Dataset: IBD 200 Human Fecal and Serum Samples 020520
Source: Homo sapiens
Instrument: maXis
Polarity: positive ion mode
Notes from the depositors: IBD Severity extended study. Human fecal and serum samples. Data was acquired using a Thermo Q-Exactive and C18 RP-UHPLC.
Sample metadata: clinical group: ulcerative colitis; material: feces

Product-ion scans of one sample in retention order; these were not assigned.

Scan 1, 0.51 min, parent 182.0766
65.038 [7] | 77.038 [21] | 91.053 [100] | 92.057 [6] | 95.048 [36] | 105.043 [8] | 107.048 [26] | 117.055 [4] | 118.062 [6] | 119.047 [25] | 123.042 [13] | 136.074 [14]

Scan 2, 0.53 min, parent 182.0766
65.038 [8] | 77.037 [20] | 91.053 [100] | 92.056 [5] | 95.048 [29] | 105.044 [11] | 107.048 [31] | 117.055 [3] | 118.063 [3] | 119.047 [18] | 123.042 [7] | 136.074 [7]

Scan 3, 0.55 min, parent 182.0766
65.039 [9] | 77.038 [22] | 91.053 [100] | 92.056 [11] | 95.048 [32] | 103.052 [4] | 105.043 [11] | 107.047 [31] | 118.063 [3] | 119.047 [22] | 123.042 [8] | 136.074 [6]

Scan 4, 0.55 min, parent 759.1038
121.063 [35] | 122.067 [3] | 138.089 [21] | 622.030 [100] | 623.031 [15]

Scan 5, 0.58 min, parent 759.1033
121.063 [38] | 138.089 [22] | 139.091 [3] | 622.029 [100] | 623.031 [16]

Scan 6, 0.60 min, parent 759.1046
121.062 [30] | 122.066 [4] | 138.090 [16] | 622.029 [100] | 623.032 [14] | 624.036 [4]

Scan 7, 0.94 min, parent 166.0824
77.038 [29] | 84.959 [11] | 91.053 [17] | 93.068 [5] | 95.047 [11] | 103.053 [100] | 104.055 [7] | 105.043 [18] | 118.064 [6] | 120.079 [37]

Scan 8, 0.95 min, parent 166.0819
77.037 [39] | 79.053 [8] | 91.053 [19] | 93.068 [6] | 95.048 [13] | 103.053 [100] | 104.056 [5] | 105.043 [20] | 118.063 [4] | 120.079 [32]

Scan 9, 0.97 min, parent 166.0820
77.038 [44] | 79.053 [8] | 91.053 [22] | 93.068 [5] | 95.048 [12] | 102.045 [4] | 103.053 [100] | 104.056 [7] | 105.043 [19] | 118.063 [3] | 119.070 [3] | 120.079 [37] | 121.082 [3]

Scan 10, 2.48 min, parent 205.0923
91.052 [28] | 115.052 [53] | 116.059 [8] | 117.056 [43] | 118.063 [100] | 119.065 [7] | 127.052 [4] | 130.062 [28] | 132.078 [23] | 142.062 [29] | 143.070 [53] | 144.077 [21] | 146.058 [27] | 147.061 [4] | 159.089 [6] | 170.059 [7]

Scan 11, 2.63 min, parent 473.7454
129.099 [7] | 141.099 [6] | 155.116 [5] | 156.075 [38] | 227.098 [8] | 235.115 [14] | 236.114 [6] | 240.131 [16] | 253.128 [100] | 255.097 [9] | 321.168 [5] | 382.177 [8] | 395.198 [10] | 472.238 [12]

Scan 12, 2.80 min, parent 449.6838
70.064 [37] | 104.053 [7] | 110.068 [17] | 166.061 [20] | 181.109 [12] | 182.115 [5] | 192.077 [27] | 209.101 [96] | 210.103 [16] | 212.101 [8] | 213.085 [39] | 219.121 [7] | 230.111 [100] | 231.117 [22] | 247.116 [8] | 308.169 [24] | 309.174 [6] | 377.285 [5] | 423.193 [12]

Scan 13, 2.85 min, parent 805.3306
84.080 [6] | 129.099 [35] | 213.086 [7] | 221.093 [6] | 226.114 [7] | 227.117 [5] | 244.126 [20] | 337.147 [5] | 344.128 [5] | 355.156 [10] | 356.167 [5] | 373.171 [13] | 433.173 [32] | 434.170 [7] | 561.281 [6] | 567.227 [6] | 585.238 [7] | 640.302 [6] | 698.282 [5] | 734.289 [5] | 787.341 [6] | 805.338 [100]

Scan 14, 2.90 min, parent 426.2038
70.064 [13] | 84.080 [12] | 102.053 [16] | 129.101 [30] | 130.085 [9] | 136.072 [10] | 147.112 [24] | 181.058 [22] | 199.068 [13] | 209.127 [9] | 213.120 [11] | 217.080 [61] | 226.153 [20] | 235.141 [8] | 237.119 [21] | 244.165 [100] | 245.073 [23] | 245.167 [14] | 265.115 [18] | 328.113 [16] | 343.234 [13] | 346.129 [9]

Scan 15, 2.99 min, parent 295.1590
70.061 [6] | 84.081 [6] | 84.958 [7] | 91.053 [71] | 107.048 [10] | 109.070 [6] | 110.070 [9] | 113.004 [4] | 118.059 [9] | 119.046 [30] | 120.049 [5] | 136.073 [100] | 137.077 [7] | 250.940 [5]

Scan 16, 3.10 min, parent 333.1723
84.043 [20] | 84.080 [25] | 86.096 [26] | 91.054 [8] | 102.054 [22] | 110.071 [4] | 120.079 [29] | 129.063 [17] | 129.100 [100] | 130.101 [4] | 136.073 [12] | 166.084 [6] | 197.126 [26] | 198.131 [5] | 222.122 [13] | 235.114 [4] | 240.135 [24] | 252.978 [4] | 259.145 [5] | 273.073 [4] | 294.178 [8] | 331.178 [4]

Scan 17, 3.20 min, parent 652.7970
84.082 [6] | 90.977 [4] | 129.099 [41] | 130.085 [5] | 204.083 [5] | 226.115 [8] | 244.127 [8] | 258.141 [14] | 344.060 [4] | 373.173 [11] | 530.779 [5] | 531.272 [6] | 643.817 [7] | 644.293 [5] | 652.807 [100]

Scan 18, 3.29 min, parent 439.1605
72.079 [7] | 82.065 [11] | 110.070 [6] | 116.068 [7] | 120.079 [23] | 124.110 [100] | 125.114 [10] | 145.094 [7] | 169.129 [7] | 209.163 [6] | 226.063 [8] | 359.176 [5] | 375.162 [17] | 376.168 [9] | 437.238 [20]

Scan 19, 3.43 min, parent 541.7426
70.065 [59] | 86.096 [32] | 104.051 [25] | 132.099 [53] | 181.108 [25] | 203.136 [95] | 209.100 [46] | 210.103 [18] | 212.100 [100] | 238.117 [60] | 247.117 [21] | 283.138 [26] | 284.136 [18] | 308.170 [45] | 321.143 [21] | 351.203 [38] | 397.211 [28] | 423.197 [23] | 476.206 [19] | 477.210 [21] | 538.227 [63] | 539.232 [34]

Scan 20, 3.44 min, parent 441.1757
72.079 [4] | 126.126 [100] | 127.129 [15] | 142.125 [6] | 201.121 [4] | 377.180 [13]

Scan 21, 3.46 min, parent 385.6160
72.079 [5] | 84.079 [6] | 120.079 [9] | 126.126 [83] | 127.129 [10] | 129.102 [5] | 131.000 [6] | 136.059 [100] | 211.179 [9] | 225.157 [18] | 226.159 [5] | 289.165 [6] | 330.049 [4] | 348.064 [8]

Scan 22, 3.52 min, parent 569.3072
116.070 [3] | 129.100 [5] | 265.112 [2] | 465.202 [2] | 515.233 [3] | 548.174 [2] | 567.308 [2] | 569.313 [100]

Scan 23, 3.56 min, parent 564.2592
102.054 [7] | 115.084 [7] | 120.079 [11] | 129.100 [17] | 181.059 [12] | 217.080 [54] | 226.154 [50] | 237.121 [14] | 245.074 [90] | 246.077 [12] | 265.117 [19] | 277.113 [13] | 328.112 [28] | 346.121 [34] | 347.127 [8] | 355.194 [13] | 423.223 [16] | 424.226 [11] | 491.176 [15] | 520.275 [100] | 521.279 [25] | 555.261 [11]

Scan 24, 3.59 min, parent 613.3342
86.094 [8] | 133.090 [4] | 136.074 [3] | 157.099 [9] | 167.075 [4] | 173.125 [7] | 185.160 [4] | 201.120 [12] | 203.138 [5] | 229.121 [8] | 229.149 [3] | 280.165 [4] | 290.165 [5] | 298.173 [5] | 299.175 [3] | 300.153 [6] | 377.180 [4] | 386.015 [4] | 387.223 [23] | 388.227 [3] | 413.206 [3] | 613.341 [100]

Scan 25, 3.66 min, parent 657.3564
656.297 [5] | 657.364 [100]

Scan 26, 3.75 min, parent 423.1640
82.063 [5] | 83.067 [7] | 124.110 [100] | 125.116 [9] | 169.132 [7] | 182.055 [5] | 297.177 [8] | 305.134 [7] | 336.661 [5] | 387.191 [29] | 423.166 [28]

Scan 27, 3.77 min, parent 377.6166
119.034 [4] | 126.125 [93] | 127.129 [13] | 136.060 [100] | 137.061 [9] | 250.093 [4] | 268.098 [4] | 330.913 [4]

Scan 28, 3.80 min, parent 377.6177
86.095 [6] | 126.126 [100] | 130.997 [5] | 136.060 [40] | 137.064 [7] | 159.112 [5] | 312.903 [5] | 319.084 [6] | 330.923 [12]

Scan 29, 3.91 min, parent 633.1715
325.067 [5] | 331.093 [11] | 420.794 [5] | 483.106 [9] | 633.178 [100]

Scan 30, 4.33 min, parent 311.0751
65.038 [4] | 80.047 [4] | 84.958 [3] | 92.048 [63] | 108.043 [62] | 109.047 [5] | 110.058 [5] | 125.055 [6] | 127.046 [4] | 141.050 [9] | 154.059 [14] | 155.065 [6] | 156.009 [23] | 156.075 [100] | 157.076 [5] | 173.057 [14] | 218.024 [4] | 230.076 [4] | 245.101 [10] | 311.078 [7]

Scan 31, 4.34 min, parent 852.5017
850.206 [1] | 850.516 [1] | 852.511 [100]

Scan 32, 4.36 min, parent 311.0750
65.037 [6] | 80.049 [3] | 92.048 [60] | 108.043 [72] | 109.043 [4] | 110.059 [4] | 124.048 [4] | 125.056 [4] | 126.062 [4] | 127.048 [6] | 141.051 [12] | 154.058 [17] | 155.067 [5] | 156.009 [26] | 156.075 [100] | 157.077 [4] | 173.056 [13] | 218.021 [5] | 230.080 [4] | 245.100 [6]

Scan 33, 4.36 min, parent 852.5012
852.511 [100]

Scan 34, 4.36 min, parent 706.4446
540.236 [1] | 644.000 [2] | 706.454 [100]

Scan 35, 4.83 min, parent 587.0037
73.028 [12] | 89.060 [40] | 102.065 [42] | 124.078 [39] | 131.055 [12] | 133.084 [100] | 137.063 [8] | 144.074 [21] | 146.091 [23] | 149.076 [7] | 166.087 [18] | 168.105 [16] | 175.087 [16] | 177.110 [28] | 188.103 [15] | 193.106 [10] | 210.114 [29] | 232.128 [18] | 243.117 [7] | 265.160 [10] | 349.180 [10] | 371.231 [8]

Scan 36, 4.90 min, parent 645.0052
89.058 [58] | 102.065 [36] | 124.079 [67] | 133.084 [100] | 144.078 [30] | 155.097 [52] | 166.091 [39] | 177.107 [46]

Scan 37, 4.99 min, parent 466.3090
76.039 [15] | 157.099 [12] | 158.079 [31] | 159.114 [20] | 161.131 [13] | 185.131 [15] | 187.145 [13] | 199.146 [34] | 209.130 [32] | 210.135 [13] | 211.146 [20] | 213.162 [39] | 227.141 [48] | 227.176 [21] | 229.158 [13] | 293.225 [16] | 319.241 [54] | 320.244 [20] | 337.250 [94] | 338.253 [31] | 412.284 [100] | 413.285 [37]

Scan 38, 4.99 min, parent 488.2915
319.231 [1] | 392.873 [1] | 395.271 [1] | 412.280 [2] | 413.263 [10] | 414.271 [2] | 414.305 [1] | 431.276 [1] | 452.277 [3] | 470.285 [9] | 471.294 [2] | 488.297 [100]

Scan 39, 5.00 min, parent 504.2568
373.059 [4] | 442.860 [3] | 468.241 [5] | 486.254 [9] | 487.273 [5] | 504.260 [100]

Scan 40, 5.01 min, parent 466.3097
76.038 [21] | 133.100 [18] | 147.114 [15] | 157.097 [15] | 158.080 [25] | 159.116 [16] | 171.116 [19] | 183.115 [16] | 199.147 [32] | 209.130 [36] | 210.135 [16] | 211.147 [18] | 213.162 [34] | 227.141 [37] | 227.178 [23] | 241.192 [16] | 319.241 [64] | 320.245 [20] | 337.252 [100] | 338.256 [25] | 412.282 [97] | 413.284 [28]

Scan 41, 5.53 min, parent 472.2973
397.267 [5] | 415.302 [2] | 454.288 [10] | 455.289 [3] | 470.260 [4] | 472.302 [100]

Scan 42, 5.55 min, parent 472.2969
287.938 [4] | 454.289 [11] | 472.302 [100]

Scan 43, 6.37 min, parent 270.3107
84.960 [4] | 97.990 [6] | 102.127 [7] | 132.925 [4] | 134.929 [4] | 186.219 [53] | 187.222 [9] | 270.313 [100]

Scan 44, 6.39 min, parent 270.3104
184.203 [7] | 186.219 [63] | 187.225 [9] | 188.918 [4] | 270.313 [100]

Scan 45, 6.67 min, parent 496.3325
86.095 [10] | 104.105 [28] | 124.998 [7] | 184.071 [100] | 185.074 [6] | 313.272 [3] | 478.329 [3] | 496.337 [9]

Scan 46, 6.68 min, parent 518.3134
86.095 [9] | 104.104 [43] | 105.109 [4] | 146.977 [12] | 264.948 [3] | 313.273 [24] | 314.277 [7] | 415.217 [5] | 459.247 [100] | 460.251 [41] | 475.206 [3] | 476.014 [4] | 516.332 [3] | 518.320 [10]

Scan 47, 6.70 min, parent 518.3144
86.095 [11] | 104.105 [39] | 146.978 [33] | 184.070 [9] | 313.270 [26] | 314.274 [10] | 415.213 [5] | 459.248 [100] | 460.252 [24] | 461.250 [5] | 467.074 [4] | 518.312 [6]

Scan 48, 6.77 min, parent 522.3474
86.093 [8] | 124.999 [13] | 155.009 [4] | 173.016 [4] | 184.071 [100] | 185.074 [9] | 339.288 [23] | 460.252 [6]

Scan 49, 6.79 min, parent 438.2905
83.084 [4] | 84.079 [7] | 98.982 [4] | 142.024 [4] | 155.008 [6] | 266.282 [100] | 267.286 [22] | 284.294 [30] | 285.298 [12] | 364.264 [3]

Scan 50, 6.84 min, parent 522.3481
86.095 [9] | 104.105 [29] | 105.107 [3] | 124.998 [8] | 184.071 [100] | 185.076 [8] | 339.287 [5] | 504.343 [5] | 522.353 [11]

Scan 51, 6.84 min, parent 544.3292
86.096 [9] | 104.105 [40] | 105.110 [4] | 146.979 [24] | 164.989 [4] | 270.025 [3] | 339.289 [15] | 361.266 [4] | 485.263 [100] | 486.267 [28] | 544.335 [8]

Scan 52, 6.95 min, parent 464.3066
95.087 [6] | 98.983 [7] | 109.100 [6] | 124.996 [5] | 137.128 [5] | 165.051 [7] | 194.936 [6] | 292.300 [100] | 293.303 [19] | 294.302 [6] | 310.309 [21] | 311.312 [5] | 369.417 [4] | 391.286 [5]

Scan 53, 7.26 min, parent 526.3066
88.038 [13] | 98.983 [11] | 106.048 [9] | 111.113 [4] | 124.999 [5] | 155.009 [16] | 173.017 [5] | 184.071 [54] | 267.264 [6] | 341.303 [100] | 342.306 [23] | 343.313 [9] | 354.298 [16] | 355.297 [4]

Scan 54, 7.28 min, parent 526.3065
71.084 [12] | 81.069 [4] | 85.099 [4] | 88.039 [18] | 95.083 [5] | 98.982 [19] | 109.100 [5] | 123.115 [3] | 155.010 [17] | 156.011 [3] | 173.021 [19] | 184.072 [46] | 185.076 [5] | 260.050 [7] | 308.296 [7] | 341.303 [100] | 342.305 [27] | 354.295 [17] | 355.302 [4]

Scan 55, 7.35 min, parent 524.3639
86.095 [6] | 104.105 [29] | 124.997 [3] | 184.071 [100] | 185.074 [3] | 341.302 [12] | 342.309 [4] | 506.357 [5] | 524.370 [14]

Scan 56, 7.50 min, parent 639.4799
321.213 [11] | 339.219 [67] | 340.224 [18] | 345.246 [3] | 357.230 [100] | 358.235 [22] | 359.232 [4] | 375.240 [48] | 376.244 [5] | 639.486 [19]

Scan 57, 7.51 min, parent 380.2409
169.027 [9] | 237.113 [7] | 321.209 [31] | 322.213 [8] | 323.215 [11] | 339.148 [5] | 339.220 [100] | 340.226 [16] | 357.231 [35] | 358.231 [7]

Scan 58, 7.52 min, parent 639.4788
321.207 [17] | 339.220 [66] | 340.221 [16] | 357.231 [100] | 358.233 [20] | 359.232 [3] | 361.226 [7] | 375.240 [58] | 376.240 [8] | 377.241 [6] | 639.487 [26]

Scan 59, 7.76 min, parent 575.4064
230.921 [5] | 298.895 [5] | 312.850 [5] | 575.411 [100]

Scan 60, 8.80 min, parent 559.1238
225.053 [2] | 350.794 [2] | 357.080 [2] | 559.130 [100]

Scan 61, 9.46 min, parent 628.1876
73.046 [24] | 75.042 [17] | 167.054 [13] | 223.061 [59] | 224.061 [14] | 225.038 [16] | 281.048 [18] | 285.012 [48] | 297.081 [19] | 299.061 [64] | 300.065 [20] | 301.053 [14] | 341.018 [18] | 355.070 [79] | 356.070 [100] | 357.069 [34] | 359.026 [32] | 360.021 [17] | 371.100 [27] | 372.107 [13] | 446.711 [12] | 626.293 [12]

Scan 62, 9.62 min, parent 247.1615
59.932 [4] | 76.933 [5] | 83.059 [6] | 107.058 [11] | 124.085 [100] | 125.086 [6] | 148.085 [20] | 189.110 [4]

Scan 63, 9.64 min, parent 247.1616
66.033 [12] | 67.056 [5] | 83.061 [9] | 107.059 [10] | 124.085 [100] | 125.089 [11] | 148.085 [17] | 165.110 [4]
